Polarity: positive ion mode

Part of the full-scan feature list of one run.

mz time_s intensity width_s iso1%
836.132 81 1.3e1 4 -
395.086 81 1.0e1 5 -
123.050 82 6.8e1 4 -
189.048 82 3.8e1 5 -
397.045 82 1.9e1 3 -
203.053 82 1.7e1 7 -
158.965 83 1.7e1 5 -
114.077 83 8.1e0 7 -
147.080 84 3.1e1 6 -
138.059 84 2.3e1 6 -
104.054 85 5.8e1 3 -
106.054 85 1.4e1 6 -
445.989 85 7.1e0 4 -
109.029 85 6.1e0 9 -
277.033 85 6.5e1 6 -
130.055 85 5.6e1 4 -
141.965 85 3.1e1 7 -
392.959 85 9.1e0 4 -
127.046 86 4.3e1 3 -
261.052 86 3.7e1 4 -
118.090 87 1.4e1 5 -
451.979 87 2.2e1 6 -
424.009 87 9.1e0 4 -
123.049 89 5.9e1 3 -
597.073 89 7.1e0 5 -
143.038 89 7.1e1 6 -
120.073 89 7.1e0 4 -
157.018 90 6.4e1 13 -
113.026 90 6.3e1 6 -
125.029 90 5.3e1 4 -
187.022 90 2.0e1 5 -
487.036 90 1.1e1 5 -
203.056 90 9.6e0 5 -
589.074 90 5.8e1 4 -
189.044 90 3.9e1 7 -
175.020 90 1.8e1 5 -
123.007 90 1.6e1 5 -
597.073 90 7.1e0 5 -
437.981 91 1.3e2 4 -
438.986 91 1.2e2 3 -
248.039 91 4.1e1 5 -
542.075 91 1.2e1 2 -
111.011 92 6.4e1 4 -
544.119 92 5.3e1 3 -
231.004 92 3.9e1 4 -
588.051 92 3.1e1 2 -
246.145 92 1.2e1 4 -
673.182 92 6.5e1 4 -
143.963 93 9.7e0 2 -
348.073 93 6.7e1 8 -
112.965 93 7.1e0 6 -
130.053 94 7.9e1 15 -
147.078 94 2.3e1 5 -
451.055 94 1.0e1 5 -
110.017 94 6.1e0 3 -
215.964 95 7.1e0 5 -
141.967 96 4.1e1 6 -
163.117 96 1.0e1 4 -
187.949 96 6.4e0 3 -
602.087 96 6.1e0 3 -
275.997 96 3.7e1 11 -
147.049 96 2.0e1 4 -
102.093 96 7.1e0 6 -
260.973 96 4.1e0 5 -
524.204 97 6.1e1 3 -
603.049 98 4.1e0 7 -
229.161 98 2.7e1 3 -
303.993 98 6.1e0 4 -
115.966 98 5.1e0 5 -
256.132 99 4.5e1 5 -
837.133 99 3.4e0 3 -
166.065 99 4.9e1 5 -
365.116 100 2.5e1 5 -
292.129 100 1.1e1 3 -
121.066 100 2.8e1 4 -
136.077 101 1.9e1 5 -
102.050 101 6.9e0 4 -
246.149 101 1.3e1 3 -
163.097 102 1.3e1 4 -
111.035 102 7.8e0 5 -
167.058 102 6.0e0 6 -
113.028 103 8.6e0 5 -
182.089 104 9.3e1 9 -
524.205 104 7.1e1 4 -
124.048 104 3.7e1 7 -
139.026 104 1.4e1 4 -
118.958 104 4.1e0 4 -
136.076 104 1.5e1 3 -
337.066 104 8.9e0 4 -
128.950 105 2.2e1 4 -
166.061 106 4.7e1 4 -
111.021 106 1.0e1 3 -
263.026 106 1.0e1 7 -
348.080 106 4.8e1 3 -
114.078 106 1.3e1 7 -
141.962 108 4.8e1 10 -
158.971 108 3.9e1 7 -
115.040 108 2.0e1 3 -
114.963 108 7.1e0 3 -
313.575 108 3.8e1 3 -
155.023 108 6.7e0 4 -
102.059 109 1.2e1 4 -
360.126 109 9.5e0 6 -
816.280 109 6.3e1 2 -
229.164 110 1.2e2 5 -
229.160 110 1.2e2 5 -
113.037 110 1.0e2 4 -
348.069 110 2.4e1 3 -
411.063 110 1.4e1 5 -
113.967 111 3.9e1 10 -
284.130 111 7.1e0 4 -
137.077 112 3.3e1 5 -
143.120 112 1.1e1 2 -
147.049 112 1.1e2 3 -
259.040 112 1.4e1 5 -
187.106 112 1.2e1 4 -
408.010 113 7.4e1 5 -
230.152 113 1.9e1 4 -
189.964 113 3.7e1 4 -
241.163 114 8.3e1 3 -
127.047 114 1.3e1 4 -
163.105 114 6.1e0 5 -
189.135 114 4.1e1 3 -
261.046 114 1.0e1 2 -
477.177 114 6.6e0 3 -
170.051 115 1.0e2 3 -
114.077 116 1.9e1 5 -
474.229 116 2.3e1 3 -
138.087 116 1.0e1 4 -
121.068 118 7.2e1 5 -
241.163 118 7.1e1 8 -
101.031 119 6.2e0 5 -
916.322 119 2.3e1 3 -
307.571 119 8.1e0 4 -
165.063 120 2.1e1 3 -
111.020 120 1.1e1 6 -
166.079 120 6.1e0 4 -
631.214 120 1.0e1 2 -
113.965 121 3.1e1 8 -
261.056 121 1.9e1 3 -
116.073 121 6.0e1 5 -
139.028 122 1.0e1 5 -
120.084 122 8.1e0 4 -
345.186 123 6.1e0 5 -
510.043 123 3.0e0 4 -
171.176 123 3.0e0 6 -
141.967 124 4.4e1 4 -
434.221 124 8.1e0 2 -
150.064 125 8.5e0 5 -
112.962 125 7.1e0 4 -
158.967 125 5.6e1 11 -
148.064 125 1.1e1 5 -
349.101 125 5.1e0 7 -
157.111 126 1.0e1 5 -
122.032 126 6.1e0 5 -
322.581 126 5.1e0 4 -
143.037 126 5.1e0 4 -
184.065 126 3.8e1 4 -
175.129 126 7.1e0 4 -
153.019 127 1.6e1 4 -
546.230 127 7.1e0 3 -
115.970 127 7.1e0 4 -
383.188 127 3.0e0 5 -
130.972 127 3.1e1 5 -
127.049 128 2.6e1 4 -
137.968 128 5.1e0 4 -
129.040 129 7.1e0 4 -
130.969 130 3.4e1 7 -
113.967 130 4.9e1 10 -
114.068 130 1.8e1 4 -
568.139 131 6.1e1 3 -
268.112 131 3.7e1 4 -
113.964 132 4.3e1 5 -
102.088 132 6.1e0 5 -
354.123 132 6.1e0 4 -
114.084 132 7.1e0 4 -
141.964 134 3.8e1 8 -
325.118 134 8.1e0 4 -
145.934 134 1.1e1 5 -
203.144 135 1.0e2 3 -
128.954 135 3.0e1 5 -
491.226 135 2.0e1 4 -
613.177 135 8.1e0 6 -
160.080 135 5.8e1 3 -
335.138 136 7.5e1 3 -
151.098 136 3.3e1 6 -
172.070 136 5.1e0 4 -
121.032 136 9.7e0 4 -
112.961 136 9.6e0 10 -
291.102 136 7.2e0 5 -
303.158 137 2.5e1 4 -
130.050 137 1.6e1 7 -
114.078 137 1.5e1 10 -
538.140 138 1.2e2 4 -
127.037 139 8.2e0 5 -
189.130 139 8.1e1 4 -
158.966 139 6.4e1 4 -
166.096 139 1.2e1 4 -
143.135 139 5.1e0 6 -
308.145 139 4.1e0 5 -
